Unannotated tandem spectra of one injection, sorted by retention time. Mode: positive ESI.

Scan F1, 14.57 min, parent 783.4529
m/z 99.1253 : 13, 109.1406 : 22, 113.1336 : 8, 123.1495 : 21, 125.1641 : 13, 133.1657 : 8, 135.1441 : 10, 137.1226 : 57, 139.1374 : 20, 149.1543 : 17, 151.1328 : 14, 153.1112 : 16, 179.1547 : 24, 191.1512 : 8, 193.1666 : 9, 245.1854 : 10, 247.1641 : 9, 263.1922 : 100, 319.2097 : 11, 331.2083 : 37, 333.2236 : 11, 351.2325 : 8, 363.2302 : 20, 375.1927 : 12, 395.2547 : 8, 407.2160 : 26, 471.2650 : 8, 523.4744 : 7, 593.3475 : 17, 625.3730 : 20, 657.3984 : 18, 669.3619 : 9, 689.4240 : 15, 721.4496 : 28, 751.4225 : 8, 783.4487 : 29

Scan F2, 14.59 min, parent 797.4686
m/z 99.1255 : 15, 113.1336 : 16, 123.1496 : 24, 125.1643 : 14, 133.1660 : 11, 135.1442 : 9, 137.1227 : 57, 139.1376 : 22, 147.1758 : 11, 149.1545 : 25, 151.1330 : 31, 153.1116 : 17, 163.1288 : 12, 165.1441 : 10, 179.1549 : 14, 191.1512 : 10, 193.1664 : 28, 219.1759 : 9, 245.1855 : 11, 247.1641 : 9, 263.1924 : 100, 277.2058 : 16, 319.2106 : 12, 333.2243 : 16, 345.2220 : 39, 377.2451 : 22, 389.2079 : 11, 421.2310 : 26, 607.3632 : 18, 639.3892 : 23, 671.4139 : 21, 683.3779 : 10, 703.4396 : 17, 735.4647 : 32, 765.4395 : 12, 797.4650 : 31

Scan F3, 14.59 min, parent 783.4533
m/z 99.1254 : 15, 113.1339 : 9, 123.1495 : 24, 125.1643 : 15, 133.1657 : 9, 135.1446 : 11, 137.1227 : 61, 139.1373 : 20, 147.1755 : 8, 149.1541 : 18, 151.1327 : 16, 153.1113 : 18, 161.1504 : 7, 175.1611 : 8, 179.1547 : 25, 183.1122 : 8, 191.1514 : 9, 193.1660 : 10, 245.1854 : 11, 247.1640 : 10, 263.1924 : 100, 319.2107 : 11, 331.2082 : 36, 333.2232 : 10, 363.2309 : 19, 375.1934 : 11, 395.2541 : 8, 407.2167 : 24, 523.4760 : 25, 593.3485 : 15, 625.3731 : 18, 657.3990 : 16, 669.3627 : 8, 689.4252 : 12, 721.4505 : 26, 783.4507 : 28

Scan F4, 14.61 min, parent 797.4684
m/z 99.1256 : 21, 109.1408 : 29, 113.1338 : 13, 123.1496 : 27, 125.1643 : 15, 133.1658 : 11, 135.1442 : 11, 137.1228 : 62, 139.1377 : 26, 147.1762 : 14, 149.1546 : 24, 151.1331 : 37, 153.1115 : 19, 163.1288 : 17, 165.1438 : 11, 179.1552 : 19, 191.1517 : 13, 193.1665 : 28, 245.1853 : 11, 263.1924 : 100, 264.1960 : 18, 277.2059 : 27, 333.2244 : 21, 345.2224 : 43, 347.2384 : 14, 377.2450 : 22, 389.2081 : 14, 421.2310 : 30, 607.3630 : 24, 639.3888 : 29, 671.4149 : 27, 683.3782 : 14, 703.4393 : 22, 735.4656 : 37, 765.4396 : 17, 797.4653 : 39

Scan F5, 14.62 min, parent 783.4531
m/z 99.1252 : 18, 109.1407 : 25, 113.1336 : 8, 123.1493 : 28, 125.1648 : 13, 133.1660 : 9, 135.1442 : 12, 137.1227 : 63, 139.1375 : 22, 149.1545 : 21, 151.1329 : 15, 153.1116 : 17, 161.1503 : 8, 175.1612 : 8, 179.1549 : 27, 183.1124 : 8, 191.1511 : 10, 193.1668 : 11, 245.1850 : 10, 247.1640 : 11, 263.1927 : 100, 319.2110 : 12, 331.2085 : 33, 333.2242 : 11, 363.2311 : 18, 375.1936 : 10, 407.2167 : 22, 523.4756 : 52, 593.3487 : 14, 625.3738 : 17, 657.3992 : 17, 669.3630 : 8, 689.4238 : 13, 721.4495 : 31, 751.4231 : 8, 783.4494 : 29

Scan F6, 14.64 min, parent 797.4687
m/z 99.1255 : 24, 109.1408 : 33, 113.1339 : 13, 123.1497 : 24, 125.1643 : 15, 133.1659 : 12, 135.1443 : 12, 137.1228 : 69, 139.1377 : 27, 147.1761 : 14, 149.1547 : 24, 151.1330 : 30, 153.1117 : 23, 163.1288 : 22, 179.1548 : 15, 193.1665 : 34, 247.1646 : 12, 263.1924 : 100, 264.1955 : 16, 277.2055 : 30, 333.2240 : 23, 345.2222 : 42, 347.2379 : 17, 365.2460 : 12, 377.2444 : 22, 389.2079 : 14, 421.2307 : 33, 453.2549 : 13, 607.3626 : 26, 639.3882 : 29, 671.4138 : 31, 683.3781 : 16, 703.4402 : 24, 735.4654 : 38, 765.4391 : 21, 797.4653 : 41

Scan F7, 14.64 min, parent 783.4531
m/z 99.1257 : 15, 113.1333 : 6, 123.1495 : 24, 125.1640 : 12, 135.1441 : 10, 137.1225 : 57, 139.1375 : 16, 141.1527 : 6, 149.1543 : 22, 151.1328 : 14, 153.1114 : 16, 161.1501 : 8, 175.1613 : 7, 179.1551 : 23, 191.1520 : 9, 193.1660 : 12, 219.1756 : 7, 245.1849 : 10, 247.1647 : 8, 263.1928 : 100, 319.2103 : 11, 331.2089 : 27, 333.2223 : 9, 351.2326 : 7, 363.2303 : 15, 375.1932 : 9, 395.2538 : 11, 407.2166 : 19, 523.4751 : 62, 593.3480 : 11, 625.3716 : 15, 657.3979 : 16, 689.4222 : 13, 721.4495 : 27, 751.4238 : 8, 783.4483 : 26

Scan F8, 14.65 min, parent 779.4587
m/z 99.1249 : 15, 123.1493 : 21, 125.1646 : 15, 137.1228 : 57, 139.1379 : 18, 145.1619 : 4, 149.1541 : 22, 153.1114 : 13, 161.1508 : 8, 175.1610 : 8, 179.1544 : 18, 183.1105 : 7, 193.1669 : 16, 203.1836 : 6, 219.1768 : 5, 245.1858 : 9, 263.1927 : 100, 331.2089 : 14, 345.2214 : 14, 363.2324 : 8, 407.2185 : 9, 453.2550 : 11, 523.4746 : 34, 625.3755 : 10, 721.4478 : 18

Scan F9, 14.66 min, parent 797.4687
m/z 99.1256 : 23, 109.1408 : 32, 113.1336 : 14, 123.1496 : 22, 125.1644 : 15, 133.1660 : 12, 135.1444 : 11, 137.1229 : 68, 139.1377 : 27, 147.1761 : 13, 149.1545 : 23, 151.1331 : 28, 153.1114 : 23, 163.1289 : 22, 179.1551 : 13, 193.1666 : 34, 247.1646 : 11, 263.1924 : 100, 264.1959 : 15, 277.2059 : 22, 333.2243 : 22, 345.2224 : 43, 347.2382 : 17, 365.2470 : 13, 377.2449 : 21, 389.2084 : 14, 421.2312 : 33, 453.2556 : 12, 607.3638 : 22, 639.3889 : 26, 671.4147 : 28, 683.3785 : 13, 703.4404 : 23, 735.4664 : 34, 765.4393 : 22, 797.4659 : 41

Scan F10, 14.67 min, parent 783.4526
m/z 99.1253 : 18, 113.1341 : 8, 123.1495 : 26, 125.1644 : 16, 127.1428 : 8, 133.1662 : 10, 135.1443 : 12, 137.1228 : 64, 139.1375 : 23, 147.1762 : 9, 149.1548 : 19, 151.1328 : 15, 153.1113 : 17, 155.1262 : 9, 179.1550 : 24, 183.1125 : 9, 191.1512 : 8, 193.1663 : 13, 245.1853 : 10, 247.1642 : 10, 263.1927 : 100, 319.2116 : 9, 331.2089 : 35, 333.2246 : 11, 363.2314 : 17, 375.1947 : 10, 395.2545 : 8, 407.2171 : 23, 523.4753 : 85, 593.3473 : 14, 625.3737 : 17, 657.3973 : 17, 689.4224 : 13, 721.4500 : 27, 751.4221 : 8, 783.4486 : 29

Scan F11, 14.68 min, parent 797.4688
m/z 99.1255 : 25, 109.1408 : 33, 113.1337 : 14, 123.1497 : 22, 125.1644 : 17, 133.1660 : 13, 135.1444 : 11, 137.1228 : 68, 139.1375 : 28, 147.1760 : 15, 149.1545 : 26, 151.1330 : 28, 153.1114 : 25, 163.1288 : 24, 179.1552 : 12, 183.1120 : 11, 191.1518 : 12, 193.1666 : 37, 247.1644 : 12, 263.1924 : 100, 264.1960 : 17, 277.2058 : 20, 333.2238 : 20, 345.2226 : 41, 347.2375 : 16, 377.2446 : 19, 389.2083 : 12, 421.2314 : 28, 607.3632 : 17, 639.3886 : 20, 671.4146 : 21, 683.3778 : 11, 703.4388 : 20, 735.4648 : 32, 765.4394 : 20, 797.4653 : 38

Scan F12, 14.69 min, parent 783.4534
m/z 99.1255 : 17, 113.1335 : 9, 123.1495 : 28, 125.1642 : 14, 133.1662 : 9, 135.1444 : 10, 137.1228 : 64, 139.1376 : 21, 147.1762 : 9, 149.1548 : 20, 151.1329 : 15, 153.1117 : 16, 161.1501 : 8, 179.1548 : 27, 183.1128 : 7, 191.1509 : 8, 193.1665 : 11, 219.1756 : 8, 245.1857 : 11, 247.1649 : 9, 263.1927 : 100, 319.2098 : 12, 331.2085 : 36, 333.2245 : 9, 363.2317 : 17, 375.1945 : 10, 395.2557 : 8, 407.2163 : 22, 523.4752 : 62, 593.3483 : 14, 625.3730 : 17, 657.3986 : 16, 669.3635 : 8, 689.4246 : 13, 721.4500 : 27, 783.4497 : 28

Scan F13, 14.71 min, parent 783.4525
m/z 99.1254 : 19, 113.1335 : 9, 123.1494 : 28, 125.1641 : 18, 133.1657 : 9, 135.1443 : 11, 137.1227 : 67, 139.1375 : 25, 147.1759 : 9, 149.1544 : 23, 151.1329 : 17, 153.1114 : 21, 155.1263 : 8, 175.1614 : 9, 179.1550 : 30, 183.1124 : 9, 191.1515 : 10, 193.1662 : 12, 219.1761 : 9, 245.1853 : 12, 247.1639 : 12, 263.1926 : 100, 319.2109 : 12, 331.2084 : 34, 333.2228 : 12, 363.2311 : 16, 375.1930 : 10, 395.2537 : 8, 407.2163 : 21, 523.4750 : 79, 593.3473 : 12, 625.3733 : 16, 657.3982 : 15, 689.4234 : 13, 721.4496 : 25, 783.4500 : 26

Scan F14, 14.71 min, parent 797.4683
m/z 99.1253 : 24, 113.1337 : 12, 123.1497 : 27, 125.1644 : 18, 133.1658 : 12, 135.1444 : 12, 137.1225 : 63, 139.1378 : 26, 147.1752 : 15, 149.1543 : 23, 151.1329 : 28, 153.1112 : 22, 163.1293 : 21, 175.1606 : 11, 179.1547 : 13, 191.1507 : 10, 193.1667 : 34, 205.1634 : 9, 247.1637 : 11, 263.1926 : 100, 277.2049 : 22, 333.2235 : 16, 345.2225 : 37, 347.2378 : 13, 365.2453 : 10, 377.2443 : 16, 389.2082 : 14, 421.2310 : 24, 607.3624 : 15, 639.3887 : 20, 671.4132 : 19, 683.3762 : 10, 703.4378 : 16, 735.4636 : 37, 765.4396 : 17, 797.4643 : 39

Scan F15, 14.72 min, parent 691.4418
m/z 109.1410 : 44, 119.1567 : 12, 123.1495 : 39, 125.1276 : 8, 133.1658 : 16, 135.1441 : 27, 137.1227 : 70, 139.1375 : 29, 145.1612 : 9, 149.1545 : 13, 151.1688 : 17, 153.1483 : 14, 161.1867 : 52, 163.1651 : 5, 167.1586 : 11, 175.1608 : 9, 179.1548 : 83, 187.1938 : 10, 189.1723 : 6, 193.1661 : 12, 197.1963 : 11, 235.1667 : 6, 247.2007 : 20, 265.2081 : 59, 295.2134 : 9, 307.2113 : 7, 331.2084 : 100, 363.2315 : 15, 385.2494 : 6, 395.2521 : 6, 403.2580 : 8, 577.3523 : 20, 595.3616 : 31, 609.3799 : 17, 627.3885 : 13, 673.4270 : 10

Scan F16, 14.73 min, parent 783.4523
m/z 99.1255 : 17, 113.1338 : 9, 123.1496 : 26, 125.1643 : 15, 133.1661 : 9, 135.1446 : 12, 137.1228 : 67, 139.1375 : 23, 147.1759 : 9, 149.1544 : 18, 151.1329 : 15, 153.1114 : 21, 155.1263 : 9, 161.1501 : 9, 179.1549 : 28, 183.1121 : 9, 191.1514 : 9, 193.1662 : 10, 245.1851 : 11, 247.1650 : 10, 263.1924 : 100, 319.2100 : 12, 331.2082 : 35, 333.2237 : 11, 363.2309 : 18, 375.1938 : 11, 395.2539 : 8, 407.2160 : 23, 523.4748 : 55, 593.3477 : 14, 625.3728 : 17, 657.3989 : 16, 669.3612 : 8, 689.4246 : 14, 721.4498 : 26, 783.4489 : 27

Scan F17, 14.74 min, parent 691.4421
m/z 119.1564 : 12, 123.1494 : 40, 125.1277 : 7, 133.1657 : 17, 135.1443 : 25, 137.1227 : 63, 139.1376 : 24, 145.1609 : 11, 147.1757 : 10, 149.1544 : 15, 151.1694 : 17, 153.1476 : 13, 155.1267 : 14, 161.1861 : 48, 167.1585 : 11, 175.1612 : 10, 177.1400 : 8, 179.1549 : 83, 187.1934 : 11, 193.1665 : 12, 197.1959 : 9, 201.2054 : 8, 247.2007 : 18, 263.1926 : 9, 265.2078 : 48, 295.2139 : 8, 325.2206 : 10, 331.2081 : 100, 363.2315 : 14, 385.2488 : 7, 403.2587 : 11, 577.3524 : 20, 595.3634 : 31, 609.3771 : 16, 627.3886 : 10, 673.4280 : 9

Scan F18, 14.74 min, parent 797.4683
m/z 99.1256 : 18, 109.1409 : 31, 113.1341 : 15, 123.1497 : 23, 125.1642 : 15, 133.1660 : 11, 135.1444 : 13, 137.1229 : 75, 139.1375 : 28, 147.1760 : 15, 149.1547 : 25, 151.1329 : 30, 153.1117 : 22, 163.1292 : 18, 179.1546 : 13, 183.1120 : 11, 191.1515 : 12, 193.1666 : 33, 219.1753 : 11, 245.1848 : 12, 263.1925 : 100, 277.2057 : 25, 333.2233 : 17, 345.2231 : 38, 347.2379 : 12, 365.2467 : 10, 377.2467 : 17, 421.2312 : 23, 607.3622 : 17, 639.3896 : 21, 671.4149 : 21, 683.3739 : 11, 703.4390 : 20, 735.4642 : 41, 765.4401 : 14, 797.4638 : 48

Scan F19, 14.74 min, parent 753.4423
m/z 119.1564 : 5, 123.1499 : 18, 135.1439 : 8, 137.1228 : 41, 139.1378 : 22, 145.1611 : 6, 149.1550 : 5, 151.1691 : 6, 155.1266 : 7, 159.1711 : 4, 161.1865 : 40, 167.1590 : 4, 177.1400 : 5, 179.1554 : 23, 183.1121 : 12, 187.1943 : 7, 191.1513 : 10, 193.1661 : 7, 197.1966 : 11, 201.2066 : 5, 219.1386 : 5, 229.1936 : 3, 247.2011 : 19, 263.1927 : 17, 265.2076 : 100, 331.2084 : 44, 363.2310 : 12, 375.1942 : 18, 407.2168 : 31, 439.2402 : 3, 595.3618 : 6, 639.3513 : 4, 671.3775 : 7

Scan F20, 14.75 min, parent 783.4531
m/z 99.1255 : 17, 109.1408 : 26, 113.1338 : 10, 123.1496 : 24, 125.1644 : 16, 133.1660 : 8, 135.1445 : 11, 137.1228 : 67, 139.1375 : 21, 147.1760 : 9, 149.1547 : 20, 151.1329 : 15, 153.1116 : 20, 161.1503 : 9, 179.1551 : 27, 183.1124 : 9, 191.1515 : 9, 193.1664 : 11, 245.1859 : 10, 247.1648 : 10, 263.1925 : 100, 319.2100 : 13, 331.2082 : 39, 333.2239 : 13, 363.2309 : 19, 375.1935 : 12, 395.2539 : 9, 407.2165 : 26, 523.4753 : 27, 593.3483 : 17, 625.3725 : 21, 657.3983 : 19, 669.3621 : 9, 689.4242 : 15, 721.4503 : 29, 783.4490 : 28

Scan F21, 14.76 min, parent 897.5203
m/z 109.1409 : 26, 123.1498 : 46, 125.1645 : 19, 129.1574 : 67, 135.1444 : 15, 137.1226 : 83, 139.1377 : 43, 147.1758 : 12, 149.1546 : 20, 153.1116 : 24, 155.1266 : 16, 177.1400 : 14, 179.1551 : 60, 183.1122 : 25, 191.1515 : 16, 193.1660 : 13, 235.1670 : 18, 245.1857 : 18, 263.1924 : 100, 281.1996 : 29, 313.2008 : 18, 331.2083 : 98, 363.2310 : 57, 375.1942 : 43, 391.2596 : 48, 395.2527 : 19, 407.2168 : 97, 409.2681 : 26, 439.2408 : 26, 471.2638 : 25, 593.3486 : 16, 625.3741 : 19, 657.3983 : 20, 689.4227 : 23, 751.4241 : 27, 897.5159 : 46

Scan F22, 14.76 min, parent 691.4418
m/z 109.1409 : 51, 119.1566 : 15, 123.1495 : 39, 125.1285 : 8, 133.1660 : 15, 135.1444 : 30, 137.1228 : 72, 139.1377 : 24, 145.1609 : 12, 147.1762 : 12, 149.1546 : 22, 153.1483 : 16, 161.1868 : 47, 163.1645 : 7, 167.1582 : 11, 175.1617 : 10, 179.1549 : 74, 187.1934 : 9, 193.1674 : 13, 197.1970 : 13, 201.2060 : 5, 211.1817 : 5, 219.1400 : 6, 247.2001 : 17, 263.1925 : 27, 265.2084 : 49, 295.2134 : 7, 331.2086 : 100, 363.2310 : 14, 385.2493 : 8, 403.2584 : 11, 577.3522 : 16, 595.3638 : 27, 609.3781 : 13, 627.3855 : 9, 673.4272 : 7

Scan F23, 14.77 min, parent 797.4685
m/z 99.1256 : 21, 109.1412 : 28, 113.1337 : 15, 123.1491 : 27, 125.1645 : 22, 135.1441 : 14, 137.1228 : 67, 139.1376 : 26, 147.1752 : 10, 149.1546 : 25, 151.1331 : 32, 153.1112 : 27, 161.1501 : 10, 163.1288 : 20, 167.1589 : 9, 179.1544 : 17, 183.1128 : 11, 191.1517 : 12, 193.1662 : 30, 219.1754 : 10, 247.1633 : 11, 263.1923 : 100, 277.2061 : 30, 333.2233 : 21, 345.2228 : 37, 347.2378 : 12, 377.2445 : 17, 389.2082 : 12, 421.2310 : 21, 607.3644 : 17, 639.3895 : 16, 671.4153 : 20, 703.4386 : 17, 735.4648 : 52, 765.4375 : 16, 797.4633 : 49

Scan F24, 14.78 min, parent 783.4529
m/z 99.1256 : 17, 109.1407 : 26, 113.1338 : 9, 123.1497 : 27, 125.1646 : 16, 133.1660 : 8, 135.1443 : 11, 137.1228 : 70, 139.1377 : 24, 147.1763 : 9, 149.1546 : 20, 151.1329 : 17, 153.1118 : 20, 161.1503 : 8, 179.1551 : 25, 183.1124 : 9, 191.1516 : 9, 193.1663 : 11, 245.1857 : 11, 247.1650 : 10, 263.1926 : 100, 319.2109 : 12, 331.2085 : 37, 333.2238 : 11, 363.2305 : 18, 375.1942 : 11, 395.2539 : 8, 407.2169 : 24, 523.4752 : 34, 593.3483 : 15, 625.3733 : 18, 657.3994 : 17, 669.3628 : 8, 689.4255 : 13, 721.4496 : 25, 783.4499 : 26

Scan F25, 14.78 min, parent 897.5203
m/z 109.1408 : 27, 123.1497 : 44, 125.1641 : 15, 127.1430 : 18, 129.1576 : 65, 137.1226 : 89, 139.1376 : 45, 147.1758 : 15, 149.1541 : 21, 151.1329 : 16, 153.1112 : 24, 179.1547 : 61, 183.1124 : 25, 191.1512 : 15, 193.1663 : 16, 235.1665 : 18, 245.1856 : 17, 263.1924 : 95, 281.1997 : 30, 313.2009 : 17, 331.2083 : 100, 363.2309 : 57, 375.1935 : 44, 391.2588 : 46, 395.2548 : 17, 407.2165 : 97, 409.2689 : 29, 439.2408 : 27, 471.2653 : 24, 489.2743 : 22, 593.3478 : 14, 625.3726 : 19, 657.3989 : 21, 689.4238 : 23, 751.4233 : 25, 897.5156 : 43

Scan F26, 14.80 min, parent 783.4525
m/z 99.1255 : 19, 109.1409 : 26, 113.1338 : 10, 123.1495 : 26, 125.1643 : 16, 133.1658 : 10, 135.1447 : 12, 137.1228 : 68, 139.1378 : 23, 147.1761 : 8, 149.1547 : 19, 151.1333 : 15, 153.1118 : 19, 161.1504 : 9, 179.1552 : 26, 183.1126 : 8, 191.1510 : 9, 193.1668 : 10, 245.1853 : 10, 247.1651 : 10, 263.1924 : 100, 319.2098 : 12, 331.2082 : 35, 333.2241 : 11, 363.2304 : 19, 375.1944 : 11, 395.2538 : 8, 407.2163 : 25, 523.4750 : 34, 593.3481 : 16, 625.3727 : 18, 657.3984 : 16, 669.3622 : 8, 689.4238 : 14, 721.4493 : 26, 783.4484 : 27

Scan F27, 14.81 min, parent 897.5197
m/z 109.1409 : 28, 123.1493 : 50, 127.1428 : 42, 129.1574 : 63, 135.1447 : 17, 137.1227 : 93, 139.1375 : 48, 149.1546 : 20, 153.1117 : 24, 155.1265 : 15, 177.1392 : 15, 179.1546 : 61, 183.1121 : 25, 191.1507 : 17, 193.1666 : 19, 235.1667 : 19, 245.1861 : 16, 263.1932 : 95, 281.2005 : 32, 313.2007 : 16, 331.2088 : 100, 363.2312 : 57, 375.1934 : 43, 391.2598 : 43, 395.2547 : 19, 407.2166 : 85, 409.2693 : 24, 439.2412 : 31, 457.2502 : 20, 471.2647 : 21, 489.2744 : 33, 625.3717 : 15, 657.3986 : 18, 689.4215 : 22, 751.4236 : 27, 897.5146 : 45

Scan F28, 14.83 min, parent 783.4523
m/z 99.1254 : 18, 113.1334 : 10, 123.1495 : 25, 125.1644 : 16, 133.1656 : 10, 135.1440 : 12, 137.1227 : 66, 139.1375 : 25, 147.1758 : 8, 149.1545 : 21, 151.1330 : 17, 153.1114 : 21, 155.1265 : 9, 161.1497 : 8, 177.1401 : 9, 179.1546 : 28, 183.1122 : 8, 191.1511 : 9, 193.1661 : 11, 245.1854 : 12, 247.1647 : 11, 263.1922 : 100, 319.2102 : 13, 331.2082 : 37, 333.2235 : 12, 363.2311 : 17, 375.1928 : 12, 407.2164 : 24, 523.4753 : 19, 593.3481 : 16, 625.3729 : 18, 657.3989 : 16, 669.3621 : 8, 689.4246 : 14, 721.4487 : 29, 783.4483 : 30

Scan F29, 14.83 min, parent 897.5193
m/z 95.1328 : 17, 109.1405 : 33, 123.1496 : 50, 127.1426 : 67, 129.1573 : 66, 135.1438 : 14, 137.1225 : 90, 139.1373 : 42, 149.1545 : 21, 153.1117 : 24, 155.1264 : 16, 179.1544 : 68, 183.1120 : 24, 191.1515 : 15, 193.1660 : 18, 235.1671 : 17, 245.1850 : 17, 263.1923 : 89, 281.2005 : 27, 313.1998 : 17, 331.2083 : 100, 363.2310 : 55, 375.1929 : 39, 391.2600 : 45, 395.2544 : 20, 407.2166 : 90, 409.2674 : 25, 439.2409 : 28, 457.2518 : 16, 471.2652 : 21, 489.2745 : 27, 625.3720 : 16, 657.3966 : 20, 689.4241 : 22, 751.4228 : 25, 897.5139 : 40

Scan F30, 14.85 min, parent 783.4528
m/z 99.1253 : 17, 109.1405 : 26, 113.1333 : 10, 123.1493 : 26, 125.1642 : 18, 133.1657 : 9, 135.1441 : 13, 137.1225 : 71, 139.1373 : 24, 147.1756 : 10, 149.1543 : 19, 151.1328 : 17, 153.1113 : 21, 155.1259 : 9, 161.1501 : 8, 177.1394 : 9, 179.1546 : 29, 183.1122 : 9, 191.1511 : 10, 193.1660 : 12, 219.1757 : 8, 245.1855 : 11, 247.1639 : 11, 263.1921 : 100, 319.2096 : 13, 331.2080 : 37, 333.2237 : 12, 363.2302 : 16, 375.1931 : 11, 407.2163 : 23, 593.3461 : 14, 625.3719 : 18, 657.3971 : 17, 689.4239 : 12, 721.4489 : 27, 783.4484 : 27

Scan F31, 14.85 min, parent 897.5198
m/z 109.1406 : 28, 123.1493 : 51, 125.1648 : 18, 127.1423 : 32, 129.1573 : 61, 135.1441 : 16, 137.1225 : 82, 139.1377 : 44, 149.1544 : 20, 153.1115 : 26, 155.1260 : 15, 179.1548 : 63, 183.1120 : 26, 191.1513 : 16, 193.1658 : 15, 235.1671 : 16, 245.1859 : 18, 263.1922 : 97, 281.1994 : 28, 313.1999 : 17, 331.2082 : 100, 363.2307 : 58, 375.1933 : 45, 391.2595 : 49, 395.2539 : 19, 407.2159 : 93, 409.2686 : 28, 439.2402 : 28, 471.2647 : 24, 489.2744 : 13, 593.3484 : 16, 625.3734 : 18, 657.3970 : 18, 689.4236 : 24, 751.4236 : 26, 897.5171 : 45

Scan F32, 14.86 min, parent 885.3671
m/z 119.1562 : 100, 337.0401 : 3, 377.0674 : 12, 455.1095 : 7, 495.1369 : 7, 571.1660 : 7, 649.2103 : 10, 689.2398 : 11, 729.2716 : 3, 767.2859 : 6, 807.3164 : 5, 885.3628 : 88

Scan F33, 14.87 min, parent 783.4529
m/z 99.1251 : 19, 109.1407 : 29, 113.1335 : 11, 123.1496 : 29, 125.1640 : 17, 133.1656 : 10, 135.1442 : 12, 137.1226 : 71, 139.1376 : 23, 147.1762 : 9, 149.1543 : 20, 151.1330 : 15, 153.1114 : 21, 155.1264 : 9, 161.1500 : 9, 175.1613 : 10, 179.1547 : 31, 183.1118 : 8, 191.1511 : 9, 193.1663 : 12, 245.1853 : 11, 247.1641 : 10, 263.1921 : 100, 319.2096 : 12, 331.2086 : 38, 333.2227 : 12, 363.2306 : 17, 375.1941 : 10, 407.2161 : 23, 523.4739 : 23, 593.3475 : 14, 625.3731 : 16, 657.3970 : 16, 689.4233 : 13, 721.4482 : 27, 783.4483 : 29

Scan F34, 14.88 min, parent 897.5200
m/z 109.1408 : 29, 123.1493 : 47, 125.1641 : 17, 127.1427 : 13, 129.1572 : 70, 135.1434 : 15, 137.1227 : 89, 139.1373 : 45, 149.1539 : 21, 153.1117 : 24, 155.1261 : 14, 177.1398 : 13, 179.1546 : 61, 183.1119 : 24, 191.1514 : 15, 193.1662 : 15, 235.1660 : 17, 245.1850 : 19, 263.1923 : 100, 281.2000 : 31, 313.2008 : 16, 331.2081 : 100, 363.2302 : 58, 375.1934 : 42, 391.2589 : 49, 395.2542 : 18, 407.2160 : 89, 409.2680 : 31, 439.2411 : 28, 471.2639 : 25, 593.3469 : 17, 625.3717 : 17, 657.3967 : 19, 689.4226 : 23, 751.4228 : 30, 897.5152 : 46

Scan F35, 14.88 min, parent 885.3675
m/z 109.1406 : 4, 119.1564 : 100, 153.1122 : 5, 263.1923 : 5, 337.0413 : 4, 377.0685 : 13, 455.1090 : 6, 571.1660 : 5, 649.2109 : 9, 689.2430 : 10, 767.2896 : 8, 807.3182 : 7, 885.3645 : 92

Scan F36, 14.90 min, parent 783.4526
m/z 99.1253 : 19, 113.1338 : 12, 123.1497 : 25, 125.1646 : 16, 133.1661 : 11, 135.1440 : 12, 137.1228 : 72, 139.1378 : 24, 147.1759 : 10, 149.1545 : 21, 151.1329 : 16, 153.1113 : 23, 161.1499 : 9, 175.1615 : 10, 177.1396 : 8, 179.1550 : 28, 183.1124 : 8, 191.1513 : 9, 193.1664 : 13, 245.1855 : 12, 247.1637 : 10, 263.1924 : 100, 319.2096 : 13, 331.2084 : 38, 333.2234 : 12, 363.2303 : 20, 375.1939 : 11, 407.2165 : 23, 523.4752 : 26, 593.3471 : 14, 625.3718 : 17, 657.3999 : 16, 689.4235 : 13, 721.4487 : 30, 751.4211 : 8, 783.4482 : 29

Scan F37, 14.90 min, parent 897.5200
m/z 109.1408 : 29, 123.1495 : 46, 125.1642 : 19, 129.1576 : 63, 135.1441 : 16, 137.1225 : 95, 139.1375 : 43, 149.1542 : 20, 151.1329 : 14, 153.1114 : 24, 155.1263 : 14, 177.1395 : 13, 179.1549 : 58, 183.1124 : 27, 191.1511 : 16, 193.1660 : 15, 235.1672 : 15, 245.1848 : 14, 263.1927 : 98, 281.1996 : 32, 313.2009 : 17, 331.2087 : 100, 363.2303 : 57, 375.1937 : 42, 391.2587 : 53, 395.2541 : 21, 407.2165 : 96, 409.2692 : 31, 439.2413 : 27, 471.2648 : 28, 593.3459 : 14, 625.3722 : 18, 657.3985 : 22, 689.4241 : 23, 751.4227 : 31, 897.5168 : 51

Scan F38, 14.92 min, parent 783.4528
m/z 99.1254 : 20, 113.1337 : 12, 123.1497 : 27, 125.1648 : 18, 133.1660 : 11, 135.1446 : 13, 137.1228 : 76, 139.1378 : 24, 147.1755 : 10, 149.1546 : 20, 151.1332 : 17, 153.1117 : 20, 155.1266 : 9, 161.1502 : 9, 177.1403 : 9, 179.1549 : 30, 183.1126 : 10, 191.1514 : 9, 193.1664 : 13, 219.1752 : 9, 245.1859 : 13, 247.1652 : 11, 263.1927 : 100, 319.2110 : 13, 331.2086 : 36, 333.2243 : 12, 363.2312 : 16, 375.1944 : 10, 407.2168 : 22, 523.4752 : 24, 593.3473 : 14, 625.3729 : 15, 657.3995 : 14, 689.4236 : 12, 721.4492 : 27, 783.4491 : 30

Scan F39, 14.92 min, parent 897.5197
m/z 109.1408 : 30, 123.1496 : 49, 125.1642 : 19, 129.1573 : 68, 135.1443 : 16, 137.1227 : 90, 139.1375 : 46, 147.1761 : 14, 149.1546 : 22, 151.1330 : 16, 153.1115 : 23, 155.1263 : 15, 179.1545 : 62, 183.1123 : 27, 191.1516 : 14, 193.1660 : 15, 235.1671 : 16, 245.1855 : 19, 263.1925 : 98, 281.2001 : 29, 313.1999 : 18, 331.2086 : 100, 363.2310 : 54, 375.1936 : 43, 391.2601 : 48, 395.2548 : 17, 407.2168 : 91, 409.2692 : 23, 439.2408 : 25, 471.2657 : 24, 593.3479 : 16, 625.3720 : 17, 657.4000 : 20, 689.4238 : 26, 751.4229 : 27, 897.5163 : 46

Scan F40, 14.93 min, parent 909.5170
m/z 847.5139 : 100, 865.5243 : 17, 909.5132 : 46

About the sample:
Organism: Streptomyces sp.
Method: positive mode LC-MS/MS
Time: 6 days
Material: culture supernatant and cell pellet extract
Strain: SCSIO 001680 (strain 63)
Medium: R5A
Dataset: Streptomyces sp. SCSIO 001680 associated with nudibranch
